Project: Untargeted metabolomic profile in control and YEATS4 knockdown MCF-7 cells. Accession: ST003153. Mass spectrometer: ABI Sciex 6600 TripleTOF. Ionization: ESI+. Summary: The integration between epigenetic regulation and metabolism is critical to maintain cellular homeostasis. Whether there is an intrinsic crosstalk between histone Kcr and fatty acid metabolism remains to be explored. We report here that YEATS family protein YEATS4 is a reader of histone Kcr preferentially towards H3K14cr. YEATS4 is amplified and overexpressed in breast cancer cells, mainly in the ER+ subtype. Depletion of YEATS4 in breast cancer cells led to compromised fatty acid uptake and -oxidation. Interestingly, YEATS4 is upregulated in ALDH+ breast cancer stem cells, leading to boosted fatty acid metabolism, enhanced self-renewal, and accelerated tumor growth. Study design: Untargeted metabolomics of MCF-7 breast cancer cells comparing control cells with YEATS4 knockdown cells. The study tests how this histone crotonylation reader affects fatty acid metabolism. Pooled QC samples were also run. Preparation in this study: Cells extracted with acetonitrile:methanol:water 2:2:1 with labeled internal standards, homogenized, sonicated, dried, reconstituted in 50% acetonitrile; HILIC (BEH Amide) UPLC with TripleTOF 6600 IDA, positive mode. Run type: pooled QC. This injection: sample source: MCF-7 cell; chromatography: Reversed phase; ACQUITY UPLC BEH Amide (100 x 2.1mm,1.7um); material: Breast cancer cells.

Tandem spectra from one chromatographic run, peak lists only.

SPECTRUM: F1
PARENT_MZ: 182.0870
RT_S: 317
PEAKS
77.0435 (3.1) | 83.0003 (3.1) | 91.0559 (100.0) | 95.0508 (39.2)
97.0507 (3.1) | 98.9777 (8.3) | 99.9856 (3.9) | 103.0583 (3.1)
107.0525 (6.3) | 109.0670 (4.3) | 118.0663 (3.4) | 119.0502 (41.2)
123.0455 (33.8) | 136.0787 (37.4)

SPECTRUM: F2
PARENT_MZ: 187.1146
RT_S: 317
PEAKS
70.0668 (100.0)

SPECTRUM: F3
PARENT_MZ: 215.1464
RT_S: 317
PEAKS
70.0656 (51.7) | 72.0821 (100.0) | 169.1434 (3.9)

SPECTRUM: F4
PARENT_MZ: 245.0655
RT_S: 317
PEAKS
44.0496 (16.9) | 59.0740 (16.9) | 70.0668 (33.7) | 71.0489 (16.9)
72.0833 (50.6) | 80.0514 (33.7) | 84.0844 (16.9) | 98.9819 (16.9)
100.0558 (16.9) | 102.9698 (33.7) | 113.1122 (16.9) | 115.0892 (33.7)
142.0329 (100.0) | 184.0949 (67.5)

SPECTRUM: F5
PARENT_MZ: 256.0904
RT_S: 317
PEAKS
43.0194 (10.3) | 45.0354 (6.9) | 55.0229 (6.9) | 57.0363 (6.9)
61.0310 (3.4) | 68.0383 (3.4) | 69.0330 (3.4) | 71.0146 (10.3)
73.0278 (6.9) | 89.0581 (6.9) | 97.0313 (6.9) | 98.9819 (10.3)
124.0437 (100.0) | 165.0632 (6.9)

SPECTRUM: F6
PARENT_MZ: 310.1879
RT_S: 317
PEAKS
60.0545 (12.8) | 70.0656 (100.0) | 98.0654 (12.8) | 116.0774 (25.7)
122.0731 (19.2) | 123.0783 (19.2) | 152.0710 (12.8) | 170.0732 (25.7)
171.0754 (25.7) | 180.0689 (19.2) | 188.0767 (25.7) | 189.0841 (25.7)
194.1185 (12.8) | 213.1328 (35.9)

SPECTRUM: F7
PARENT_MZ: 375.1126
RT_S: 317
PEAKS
70.0668 (50.0) | 72.0809 (50.0) | 86.0612 (100.0) | 87.0994 (50.0)
110.0600 (50.0) | 116.0728 (50.0) | 120.0506 (100.0) | 137.0444 (50.0)
146.9827 (50.0) | 160.9079 (100.0) | 172.0952 (50.0) | 175.1191 (50.0)
176.8810 (100.0) | 276.8343 (50.0)

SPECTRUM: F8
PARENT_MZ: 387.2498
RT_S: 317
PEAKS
70.0644 (50.0) | 72.0845 (100.0) | 116.0758 (50.0) | 125.0585 (50.0)
130.1062 (100.0) | 164.1256 (50.0) | 169.1416 (50.0) | 175.1228 (50.0)
177.9048 (50.0) | 182.0868 (50.0) | 209.0979 (100.0) | 213.1308 (100.0)
273.2055 (100.0) | 369.2306 (100.0)

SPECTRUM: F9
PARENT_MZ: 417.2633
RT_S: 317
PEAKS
70.0656 (2.6) | 86.0990 (23.1) | 112.0891 (2.1) | 115.0862 (1.7)
116.0728 (2.5) | 156.1166 (4.0) | 158.0983 (6.5) | 175.1246 (20.8)
197.1357 (2.4) | 225.1314 (7.5) | 271.1883 (10.8) | 375.2391 (1.9)
399.2469 (4.2) | 417.2631 (100.0)

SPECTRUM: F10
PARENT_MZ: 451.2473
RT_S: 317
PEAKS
86.0977 (32.0) | 115.0862 (4.2) | 156.1183 (3.2) | 158.0965 (4.2)
175.1265 (19.2) | 197.1357 (4.2) | 225.1293 (4.2) | 271.1837 (12.7)
375.2446 (3.2) | 387.2550 (3.2) | 399.2441 (6.6) | 417.2631 (100.0)
451.2492 (4.2)

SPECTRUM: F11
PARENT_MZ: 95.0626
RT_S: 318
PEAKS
40.0207 (42.8) | 40.9120 (42.8) | 41.0379 (42.8) | 48.0513 (42.8)
51.0244 (42.8) | 54.0340 (100.0) | 55.0459 (42.8) | 56.0178 (42.8)
67.0324 (42.8) | 68.0534 (100.0) | 69.0728 (42.8) | 71.1011 (42.8)
72.0022 (42.8) | 95.0659 (50.0)

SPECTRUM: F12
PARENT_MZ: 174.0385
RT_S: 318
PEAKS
56.0514 (9.0) | 68.0511 (17.9) | 69.0354 (9.0) | 70.0668 (35.8)
71.0691 (17.9) | 83.0848 (9.0) | 84.0819 (26.9) | 86.0964 (17.9)
87.0470 (9.0) | 96.0482 (17.9) | 101.0197 (100.0) | 111.0693 (9.0)
114.0573 (26.9) | 128.0322 (26.9)

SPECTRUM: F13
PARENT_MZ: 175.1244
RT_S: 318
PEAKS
42.0361 (11.8) | 56.0514 (11.8) | 58.9941 (11.8) | 60.0567 (17.7)
70.0656 (100.0) | 74.0099 (11.8) | 84.0458 (11.8) | 85.0123 (11.8)
98.0627 (11.8) | 102.0194 (11.8) | 116.0729 (11.8) | 129.0695 (11.8)
130.0694 (11.8) | 175.1228 (11.8)

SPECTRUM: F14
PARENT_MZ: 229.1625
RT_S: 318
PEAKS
58.0684 (11.9) | 70.0656 (100.0) | 84.0819 (35.6) | 86.0990 (11.9)
94.0683 (11.9) | 98.0571 (11.9) | 122.9801 (11.9) | 123.0939 (23.7)
124.0782 (23.7) | 129.1063 (23.7) | 130.0677 (11.9) | 142.0932 (23.7)
145.9979 (23.7) | 229.1643 (23.7)

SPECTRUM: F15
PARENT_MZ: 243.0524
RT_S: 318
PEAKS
58.0662 (50.0) | 85.0771 (100.0) | 88.0411 (50.0) | 98.9819 (50.0)
100.9745 (50.0) | 112.0133 (50.0) | 123.0581 (50.0) | 135.0675 (50.0)
142.0363 (50.0) | 154.0619 (50.0) | 163.0920 (50.0) | 168.1014 (50.0)
169.0430 (50.0) | 179.2308 (50.0)

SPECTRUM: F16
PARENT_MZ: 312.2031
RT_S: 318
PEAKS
41.9705 (20.0) | 44.0515 (20.0) | 47.9832 (20.0) | 56.9642 (20.0)
62.0597 (60.0) | 70.0644 (100.0) | 72.0797 (20.0) | 88.0451 (20.0)
95.0824 (40.0) | 98.0376 (20.0) | 102.0521 (20.0) | 116.0729 (20.0)
122.0685 (20.0) | 169.1380 (40.0)

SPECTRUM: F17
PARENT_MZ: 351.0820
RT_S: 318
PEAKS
94.9331 (100.0) | 176.0204 (100.0) | 202.0937 (100.0) | 213.1288 (100.0)
242.2907 (85.7) | 242.8466 (85.7) | 243.0788 (85.7) | 245.0879 (85.7)
246.0481 (85.7) | 247.0411 (85.7) | 248.7227 (85.7) | 252.2927 (85.7)
306.1435 (100.0) | 306.7979 (100.0)

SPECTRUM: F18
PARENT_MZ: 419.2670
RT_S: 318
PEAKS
70.0680 (5.4) | 71.0881 (8.0) | 85.1017 (8.0) | 86.0990 (15.6)
87.1034 (13.4) | 114.0933 (8.0) | 133.1033 (5.4) | 149.0207 (5.4)
158.0948 (8.0) | 175.1228 (17.3) | 176.1248 (10.7) | 273.1940 (10.7)
401.2602 (10.7) | 419.2723 (100.0)

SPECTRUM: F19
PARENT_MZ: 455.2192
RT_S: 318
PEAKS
40.9579 (9.4) | 54.8959 (18.8) | 76.0268 (9.4) | 97.1214 (9.4)
120.0799 (18.8) | 138.9397 (9.4) | 166.0940 (18.8) | 272.1915 (18.8)
299.1269 (18.8) | 395.1829 (64.1) | 419.2694 (47.1) | 425.2010 (28.2)
437.2067 (37.7) | 455.2167 (100.0)

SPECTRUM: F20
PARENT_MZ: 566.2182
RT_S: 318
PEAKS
104.0537 (50.0) | 147.0816 (50.0) | 172.1985 (50.0) | 245.0901 (100.0)
247.0874 (50.0) | 260.7263 (50.0) | 262.1238 (50.0) | 265.9855 (50.0)
299.1123 (50.0) | 311.3117 (50.0) | 351.2328 (50.0) | 375.1494 (50.0)
393.1711 (100.0) | 455.2257 (100.0)

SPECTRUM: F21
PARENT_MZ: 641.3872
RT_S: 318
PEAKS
88.9096 (11.6) | 176.8773 (11.6) | 261.2712 (11.6) | 285.1644 (11.6)
354.1862 (23.2) | 385.9979 (11.6) | 413.2281 (11.6) | 425.2097 (11.6)
446.7260 (11.6) | 453.2698 (23.2) | 496.3049 (11.6) | 506.3110 (11.6)
524.3227 (23.2) | 641.3788 (100.0)

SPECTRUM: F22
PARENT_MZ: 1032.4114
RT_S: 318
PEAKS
245.9841 (4.6) | 302.6983 (4.6) | 311.2051 (4.6) | 330.0668 (9.2)
363.9326 (4.6) | 423.3425 (4.6) | 428.0573 (13.8) | 463.3546 (4.6)
525.3916 (37.0) | 610.0551 (4.6) | 641.3859 (9.2) | 723.4987 (4.6)
743.6110 (4.6) | 1032.4093 (100.0)

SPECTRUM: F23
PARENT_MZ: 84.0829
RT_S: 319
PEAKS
40.0581 (42.8) | 41.0380 (100.0) | 41.9150 (42.8) | 42.0352 (100.0)
43.0167 (50.0) | 43.9043 (42.8) | 46.9030 (42.8) | 50.9241 (42.8)
54.0154 (42.8) | 54.9574 (42.8) | 56.0515 (100.0) | 61.9491 (42.8)
68.0546 (50.0) | 69.0577 (50.0)

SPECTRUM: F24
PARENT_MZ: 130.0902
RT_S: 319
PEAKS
40.0652 (5.4) | 41.0389 (12.6) | 42.0389 (5.4) | 43.0555 (12.6)
44.0376 (6.3) | 56.0504 (19.0) | 60.0459 (6.3) | 65.0430 (6.3)
67.0578 (19.0) | 69.0588 (6.3) | 70.0669 (100.0) | 71.0490 (6.3)
77.0437 (6.3) | 84.0845 (31.6)

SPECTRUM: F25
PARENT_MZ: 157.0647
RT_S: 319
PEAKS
51.0064 (7.0) | 54.9918 (7.0) | 56.9738 (7.0) | 67.0336 (7.0)
69.0530 (7.0) | 70.0669 (28.1) | 71.9522 (7.0) | 82.0595 (36.6)
83.0619 (100.0) | 84.0871 (7.0) | 94.0398 (7.0) | 98.9793 (21.1)
111.0561 (52.7) | 130.0679 (7.0)

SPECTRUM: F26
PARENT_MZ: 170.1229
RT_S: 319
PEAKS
58.0663 (0.8) | 83.0747 (1.4) | 84.0807 (1.7) | 96.0828 (0.6)
100.0785 (0.6) | 110.0616 (0.6) | 124.0909 (1.3) | 128.0769 (4.7)
135.0693 (0.8) | 170.1266 (100.0)

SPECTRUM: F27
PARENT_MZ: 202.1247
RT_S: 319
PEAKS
45.0468 (20.0) | 56.0494 (100.0) | 83.0427 (20.0) | 84.0485 (80.0)
98.9737 (20.0) | 107.0076 (20.0) | 110.0661 (20.0) | 114.0680 (20.0)
118.0695 (20.0) | 119.0780 (20.0) | 125.0634 (20.0) | 144.1800 (20.0)
156.0431 (60.0) | 170.1193 (60.0)

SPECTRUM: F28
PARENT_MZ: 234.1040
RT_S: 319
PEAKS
43.0186 (13.6) | 45.0345 (27.3) | 55.0543 (13.6) | 57.0332 (27.3)
83.0491 (27.3) | 84.0446 (40.9) | 111.0458 (54.5) | 112.0804 (27.3)
123.0582 (40.9) | 129.0569 (27.3) | 151.8686 (27.3) | 155.0738 (100.0)
173.0888 (54.5) | 207.8807 (27.3)

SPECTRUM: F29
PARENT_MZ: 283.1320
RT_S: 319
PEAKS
40.9642 (25.0) | 59.0611 (25.0) | 67.0348 (25.0) | 78.9850 (25.0)
81.0467 (50.0) | 84.0433 (25.0) | 96.0580 (25.0) | 122.0749 (75.0)
123.0832 (100.0) | 139.1006 (50.0) | 144.0568 (75.0) | 173.0888 (50.0)
190.9228 (50.0) | 253.1308 (50.0)

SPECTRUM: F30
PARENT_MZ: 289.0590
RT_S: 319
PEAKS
86.0965 (18.0) | 110.0734 (12.0) | 112.0239 (18.0) | 115.0879 (18.0)
116.0170 (12.0) | 128.1119 (12.0) | 140.0204 (38.9) | 146.9199 (12.0)
158.0349 (30.1) | 169.0505 (12.0) | 186.0280 (100.0) | 197.0453 (12.0)
214.0266 (18.0) | 243.0529 (35.1)
